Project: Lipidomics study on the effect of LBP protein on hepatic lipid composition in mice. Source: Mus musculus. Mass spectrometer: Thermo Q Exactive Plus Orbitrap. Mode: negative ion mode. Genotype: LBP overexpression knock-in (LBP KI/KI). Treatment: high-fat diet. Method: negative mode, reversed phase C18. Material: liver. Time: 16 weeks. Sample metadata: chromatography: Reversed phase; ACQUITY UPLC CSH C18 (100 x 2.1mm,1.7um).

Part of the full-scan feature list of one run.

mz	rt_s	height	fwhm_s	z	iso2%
824.8050	1242	1.0e5	19	-	-
583.8807	1242	9.4e4	30	-	-
916.7943	1242	7.1e4	23	-	-
610.8242	1242	6.7e4	12	-	-
860.7764	1243	1.0e5	25	-	-
886.7732	1243	8.2e4	20	-	-
567.9016	1243	6.9e4	22	-	-
908.7708	1243	5.7e4	26	-	-
635.8886	1243	5.5e4	15	-	-
783.8299	1243	4.7e4	23	-	-
640.8362	1245	1.2e5	28	-	-
264.9325	1245	7.9e4	40	-	-
812.8457	1245	6.3e4	8	-	-
764.8438	1245	6.2e4	12	-	-
569.8461	1245	4.0e4	16	-	-
776.8114	1246	1.5e5	19	-	-
708.8241	1246	1.5e5	26	-	-
928.7646	1246	1.2e5	20	-	-
950.7592	1246	9.5e4	19	-	-
484.8674	1246	6.4e4	37	-	-
553.8262	1246	5.8e4	30	-	-
394.8727	1246	4.8e4	25	-	-
316.0341	1246	4.6e4	187	-	-
568.8985	1246	4.4e4	22	-	-
818.7869	1247	1.1e5	18	-	-
301.5422	1247	9.6e4	26	-	-
656.8174	1247	9.6e4	22	-	-
996.7558	1247	9.1e4	15	-	-
600.8520	1247	8.7e4	22	-	-
678.8107	1247	7.4e4	26	-	-
620.8423	1247	7.3e4	31	-	-
848.8075	1247	7.3e4	25	-	-
249.8059	1247	7.2e4	21	-	-
954.7620	1247	7.1e4	20	-	-
1012.7320	1247	6.3e4	19	-	-
744.8603	1247	6.2e4	11	-	-
451.8651	1247	5.8e4	26	-	-
540.9004	1247	4.9e4	16	-	-
741.8139	1247	4.8e4	15	-	-
566.8996	1249	2.8e5	26	-	-
390.8890	1249	2.7e5	20	-	-
692.8507	1249	1.5e5	30	-	-
682.8111	1249	1.4e5	25	-	-
728.8073	1249	1.3e5	39	-	-
876.7543	1249	9.7e4	16	-	-
546.8362	1249	8.9e4	30	-	-
770.7959	1249	8.8e4	30	-	-
746.7964	1249	8.5e4	12	-	-
676.7932	1249	8.3e4	29	-	-
552.8547	1249	7.9e4	18	-	-
431.9271	1249	7.8e4	31	-	-
474.8498	1249	7.7e4	14	-	-
542.8371	1249	7.5e4	18	-	-
724.8056	1250	1.2e5	23	-	-
572.8493	1250	1.2e5	37	-	-
556.8762	1250	1.1e5	19	-	-
792.7887	1250	1.1e5	27	-	-
504.8619	1250	1.0e5	40	-	-
404.9264	1250	9.7e4	27	-	-
608.8879	1250	9.2e4	7	-	-
808.7654	1250	8.6e4	18	-	-
672.7923	1250	8.0e4	14	-	-
519.8522	1250	7.9e4	37	-	-
740.7799	1250	7.5e4	26	-	-
605.8420	1250	7.4e4	36	-	-
854.7595	1250	6.8e4	14	-	-
696.8565	1250	6.2e4	15	-	-
314.9304	1250	5.9e4	29	-	-
689.8007	1250	4.9e4	22	-	-
257.1011	1250	4.6e4	73	-	-
780.8208	1251	1.1e5	26	-	-
796.7945	1251	9.7e4	33	-	-
478.8489	1251	9.4e4	30	-	-
536.8188	1251	7.7e4	27	-	-
604.8070	1251	7.2e4	22	-	-
447.9058	1251	6.6e4	37	-	-
228.9618	1251	6.4e4	36	-	-
492.6134	1251	5.4e4	12	-	-
812.7686	1251	5.3e4	11	-	-
268.9522	1251	5.2e4	10	-	-
500.9113	1251	4.2e4	15	-	-
215.8358	1251	4.0e4	33	-	-
214.9923	1251	3.9e4	10	-	-
392.8932	1253	1.2e5	32	-	-
411.8785	1253	5.5e4	41	-	-
338.8757	1253	4.0e4	19	-	-
258.9140	1254	2.6e5	51	-	-
247.8079	1254	1.9e5	19	-	-
527.3555	1254	4.9e4	81	-	-
398.8838	1254	4.6e4	15	-	-
327.2518	1254	4.1e4	30	-	-
455.8600	1254	4.1e4	11	-	-
336.8564	1255	2.5e5	6	-	-
472.8306	1255	2.0e5	24	-	-
221.0230	1255	1.5e5	6	-	-
393.8912	1255	1.3e5	36	-	-
232.9296	1255	1.1e5	4	-	-
410.8620	1255	1.1e5	32	-	-
229.8726	1255	1.1e5	7	-	-
307.8539	1255	8.3e4	11	-	-
349.8644	1255	8.1e4	33	-	-
247.9812	1255	7.6e4	14	-	-
233.9285	1255	7.2e4	6	-	-
325.9042	1255	6.3e4	16	-	-
420.8383	1255	5.8e4	10	-	-
227.9651	1255	4.7e4	30	-	-
264.0284	1255	4.6e4	10	-	-
323.1841	1255	4.6e4	28	-	-
396.8891	1257	1.1e5	49	-	-
417.8518	1257	4.2e4	59	-	-
352.8514	1258	7.0e4	10	-	-
582.8071	1258	5.2e4	10	-	-
214.9500	1258	5.0e4	50	-	-
336.9393	1260	8.7e4	29	-	-
628.8702	1260	8.6e4	23	-	-
540.8179	1261	1.2e5	28	-	-
608.8059	1261	9.3e4	16	-	-
464.8760	1261	6.8e4	44	-	-
386.8567	1261	5.8e4	50	-	-
215.0674	1261	4.3e4	47	-	-
870.7346	1261	4.2e4	11	-	-
383.8778	1261	4.0e4	19	-	-
804.5714	1262	3.0e5	8	-	-
390.8678	1262	1.7e5	8	-	-
252.7759	1262	1.1e5	11	-	-
341.2673	1262	6.8e4	51	-	-
205.0237	1262	4.5e4	43	-	-
375.8414	1262	4.5e4	10	-	-
472.3332	1262	4.2e4	63	-	-
262.1360	1262	4.0e4	11	-	-
228.7969	1264	1.9e5	7	-	-
270.8891	1266	4.5e4	33	-	-
300.9083	1266	3.8e4	65	-	-
373.8604	1269	4.7e4	87	-	-
332.8578	1271	1.2e5	33	-	-
214.9923	1271	4.8e4	11	-	-
317.9149	1271	4.4e4	44	-	-
560.8828	1272	1.1e5	33	-	-
232.9206	1272	5.9e4	46	-	-
297.1687	1272	3.9e4	17	-	-
272.9572	1273	7.0e4	21	-	-
260.8715	1273	4.6e4	55	-	-
854.7603	1273	4.4e4	17	-	-
534.8835	1275	5.3e4	70	-	-
307.8539	1279	7.5e4	6	-	-
534.8013	1279	5.3e4	26	-	-
670.7754	1279	5.2e4	24	-	-
272.8337	1279	3.9e4	8	-	-
215.0637	1287	4.8e4	45	-	-
622.8535	1289	5.9e4	70	-	-
754.7548	1290	5.9e4	15	-	-
758.7614	1290	4.6e4	27	-	-
373.9024	1290	4.0e4	18	-	-
215.0236	1291	4.8e4	46	-	-
690.8400	1293	5.8e4	25	-	-
460.8798	1296	4.0e4	17	-	-
802.7510	1297	3.8e4	42	-	-
255.1219	1298	4.5e4	62	-	-
508.8123	1298	4.4e4	8	-	-
256.2344	1300	4.2e4	22	-	-
354.7021	1300	3.9e4	44	-	-
768.7863	1301	5.3e4	21	-	-
259.9319	1303	4.2e4	116	-	-
504.8021	1303	4.0e4	30	-	-
528.8659	1304	4.7e4	44	-	-
457.8608	1305	4.1e4	118	-	-
289.9360	1306	7.5e4	41	-	-
848.7464	1306	4.8e4	61	-	-
466.8965	1309	4.3e4	78	-	-
376.9010	1311	3.8e4	5	-	-
214.9507	1312	5.0e4	55	-	-
632.8127	1313	4.7e4	20	-	-
228.1586	1313	4.3e4	38	-	-
790.7782	1313	4.2e4	59	-	-
336.8562	1315	1.0e5	8	-	-
534.8004	1315	4.8e4	37	-	-
321.8869	1315	4.4e4	30	-	-
608.8065	1315	4.3e4	10	-	-
257.2103	1316	4.0e4	27	-	-
667.8123	1316	3.9e4	15	-	-
352.7053	1317	4.3e4	85	-	-
214.9923	1319	4.2e4	29	-	-
242.9489	1320	3.8e4	33	-	-
262.1359	1321	4.2e4	11	-	-
515.8928	1321	4.0e4	27	-	-
225.1477	1324	4.0e4	12	-	-
588.8944	1324	4.0e4	30	-	-
638.7674	1326	4.6e4	14	-	-
660.7602	1327	7.0e4	40	-	-
508.8132	1327	5.1e4	22	-	-
354.7021	1327	4.0e4	11	-	-
463.8496	1330	4.4e4	78	-	-
272.8970	1331	4.2e4	13	-	-
214.9524	1333	4.6e4	18	-	-
728.7473	1334	5.9e4	58	-	-
400.9066	1335	4.0e4	29	-	-
257.1012	1337	5.5e4	42	-	-
528.8660	1337	4.8e4	47	-	-
330.9194	1338	5.4e4	15	-	-
215.0235	1338	4.5e4	14	-	-
269.1377	1338	3.8e4	44	-	-
510.8770	1338	3.8e4	12	-	-
302.8966	1340	4.1e4	30	-	-
656.8206	1341	5.5e4	4	-	-
326.8405	1341	4.4e4	30	-	-
493.8156	1342	4.2e4	149	-	-
262.7670	1343	1.2e5	12	-	-
214.9493	1343	4.5e4	14	-	-
505.7981	1343	4.2e4	14	-	-
354.7023	1343	3.8e4	27	-	-
318.8892	1346	4.9e4	153	-	-
475.8058	1348	3.8e4	41	-	-
648.7856	1349	4.0e4	48	-	-
504.8013	1350	4.7e4	20	-	-
283.1533	1350	4.2e4	12	-	-
568.8311	1352	4.1e4	23	-	-
790.7784	1353	4.4e4	90	-	-
301.5425	1357	5.5e4	77	-	-
768.7870	1357	4.8e4	42	-	-
758.7621	1357	4.4e4	19	-	-
324.2520	1357	4.1e4	23	-	-
256.8614	1359	4.1e4	174	-	-
255.1946	1360	4.8e4	27	-	-
214.9522	1360	4.3e4	26	-	-
592.7730	1361	5.2e4	115	-	-
531.8371	1361	4.7e4	125	-	-
754.8218	1361	4.1e4	48	-	-
622.8534	1363	4.9e4	69	-	-
215.0659	1363	4.7e4	48	-	-
395.9057	1363	4.5e4	150	-	-
599.8249	1363	4.2e4	61	-	-
716.7742	1364	5.8e4	14	-	-
508.8132	1364	5.4e4	34	-	-
374.8433	1364	3.9e4	44	-	-
258.9497	1364	3.8e4	85	-	-
215.9858	1365	4.0e4	16	-	-
632.8133	1367	4.7e4	51	-	-
325.8600	1368	4.0e4	64	-	-
466.8131	1369	5.0e4	18	-	-
321.9020	1369	4.3e4	104	-	-
273.1325	1369	4.3e4	50	-	-
534.8004	1371	4.7e4	6	-	-
323.1841	1371	3.9e4	31	-	-
332.8740	1371	3.8e4	36	-	-
624.8649	1372	4.3e4	18	-	-
346.0154	1372	4.2e4	41	-	-
228.1586	1374	4.6e4	61	-	-
282.2499	1374	4.1e4	52	-	-
270.7491	1374	3.8e4	18	-	-
215.0236	1378	5.4e4	12	-	-
272.7958	1378	4.5e4	145	-	-
219.8435	1379	4.1e4	23	-	-
605.8411	1380	4.4e4	98	-	-
513.3398	1380	4.0e4	30	-	-
437.8455	1380	3.9e4	23	-	-
728.7470	1382	5.2e4	65	-	-
606.8135	1383	4.9e4	53	-	-
301.5403	1384	4.5e4	29	-	-
514.8114	1384	4.0e4	15	-	-
475.8057	1384	3.9e4	42	-	-
632.8141	1386	4.8e4	50	-	-
225.8953	1386	4.1e4	28	-	-
271.0054	1386	3.9e4	64	-	-
377.2701	1386	3.8e4	37	-	-
325.9042	1390	3.8e4	15	-	-
534.8836	1391	4.1e4	24	-	-
472.3328	1394	4.0e4	78	-	-
536.8190	1394	3.9e4	76	-	-
504.8016	1395	3.9e4	22	-	-
293.2103	1399	4.8e4	135	-	-
574.8442	1401	4.8e4	19	-	-
322.8418	1401	4.4e4	39	-	-
698.7917	1402	4.4e4	18	-	-
656.8218	1402	4.1e4	5	-	-
336.8564	1406	8.3e4	7	-	-
299.1843	1409	4.1e4	139	-	-
742.7874	1409	4.0e4	23	-	-
563.8304	1410	4.6e4	12	-	-
534.7996	1412	4.4e4	14	-	-
754.8212	1413	4.8e4	46	-	-
233.9285	1413	3.8e4	18	-	-
594.8333	1414	4.5e4	11	-	-
246.9346	1416	3.8e4	9	-	-
454.8629	1417	5.2e4	15	-	-
307.8537	1424	4.4e4	71	-	-
273.1325	1424	4.3e4	27	-	-
392.8932	1427	3.9e4	7	-	-
215.9858	1432	4.1e4	48	-	-
